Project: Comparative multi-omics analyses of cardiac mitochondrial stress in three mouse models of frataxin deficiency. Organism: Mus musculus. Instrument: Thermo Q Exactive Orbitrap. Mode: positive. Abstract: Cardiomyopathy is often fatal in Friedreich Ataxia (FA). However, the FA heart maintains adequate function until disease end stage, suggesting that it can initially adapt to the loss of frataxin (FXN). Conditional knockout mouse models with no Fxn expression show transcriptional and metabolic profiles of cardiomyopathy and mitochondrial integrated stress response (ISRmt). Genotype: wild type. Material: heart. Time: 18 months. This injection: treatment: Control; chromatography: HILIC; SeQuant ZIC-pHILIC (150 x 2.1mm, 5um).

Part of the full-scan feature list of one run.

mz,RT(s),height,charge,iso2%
167.048,1121,1.1e5,-,-
199.975,1121,6.6e4,-,-
187.004,1121,5.5e4,-,-
202.004,1121,4.8e4,-,-
146.961,1121,4.7e4,-,-
121.966,1121,4.6e4,-,-
216.019,1121,3.9e4,-,-
107.070,1121,3.4e4,-,-
186.185,1121,3.3e4,-,-
173.985,1122,4.1e5,-,-
181.028,1122,4.0e5,-,-
91.050,1122,2.5e5,-,-
89.071,1122,2.4e5,-,-
214.987,1122,2.0e5,-,-
195.005,1122,1.4e5,-,-
154.990,1122,1.2e5,-,-
136.050,1122,4.8e4,-,-
267.172,1122,4.5e4,-,-
215.011,1122,4.4e4,-,-
166.054,1122,3.3e4,-,-
99.079,1123,2.8e5,-,-
100.063,1123,2.2e5,-,-
124.091,1123,6.4e4,-,-
190.987,1123,5.0e4,-,-
82.052,1125,1.6e5,-,-
113.964,1125,1.4e5,-,-
153.979,1125,8.4e4,-,-
124.083,1128,1.2e5,-,-
151.024,1128,9.0e4,-,-
124.082,1128,8.4e4,-,-
81.045,1130,1.0e5,-,-
168.050,1130,7.7e4,-,-
87.092,1131,2.4e5,-,-
128.118,1131,1.9e5,-,-
141.983,1131,5.3e4,-,-
140.002,1132,4.9e5,-,-
154.977,1132,3.9e5,-,-
142.035,1132,3.6e5,1,13
196.004,1132,3.6e5,-,-
175.985,1132,2.9e5,-,-
175.001,1132,2.7e5,-,-
159.970,1132,2.7e5,-,-
115.964,1132,1.9e5,-,-
137.059,1132,1.7e5,-,-
184.045,1132,1.5e5,-,-
181.083,1132,1.2e5,-,-
158.012,1132,1.2e5,-,-
200.023,1132,1.2e5,-,-
176.997,1132,1.0e5,-,-
177.981,1132,1.0e5,-,-
172.988,1132,8.4e4,-,-
202.994,1132,8.4e4,-,-
266.088,1132,7.0e4,-,-
201.976,1132,6.1e4,-,-
144.113,1132,6.0e4,-,-
117.959,1132,6.0e4,-,-
123.040,1132,4.5e4,-,-
199.999,1132,4.4e4,-,-
176.043,1132,4.0e4,-,-
190.072,1132,3.9e4,-,-
114.055,1134,5.0e5,-,-
119.081,1134,4.5e5,-,-
159.076,1134,4.3e5,-,-
118.050,1134,4.3e5,-,-
104.070,1134,4.0e5,-,-
124.024,1134,3.2e5,1,40
132.065,1134,3.0e5,-,-
155.081,1134,3.0e5,-,-
157.061,1134,3.0e5,-,-
148.060,1134,2.9e5,-,-
126.102,1134,2.3e5,-,-
184.072,1134,2.1e5,-,-
284.099,1134,1.6e5,-,-
127.048,1134,1.6e5,-,-
149.056,1134,1.4e5,-,-
166.061,1134,1.3e5,-,-
161.092,1134,1.2e5,-,-
143.093,1134,1.2e5,-,-
140.032,1134,1.1e5,-,-
194.053,1134,1.1e5,-,-
120.065,1134,1.0e5,-,-
177.087,1134,1.0e5,-,-
139.988,1134,9.6e4,-,-
197.053,1134,9.5e4,-,-
134.045,1134,9.4e4,-,-
100.087,1134,8.9e4,-,-
98.975,1134,8.9e4,-,-
212.102,1134,8.8e4,-,-
146.081,1134,8.4e4,-,-
99.075,1134,8.3e4,-,-
169.061,1134,8.1e4,-,-
204.123,1134,8.0e4,-,-
140.043,1134,8.0e4,-,-
189.087,1134,7.6e4,-,-
135.076,1134,7.1e4,-,-
170.042,1134,6.9e4,-,-
168.038,1134,6.8e4,-,-
210.048,1134,6.7e4,-,-
182.067,1134,6.2e4,-,-
117.102,1134,6.0e4,-,-
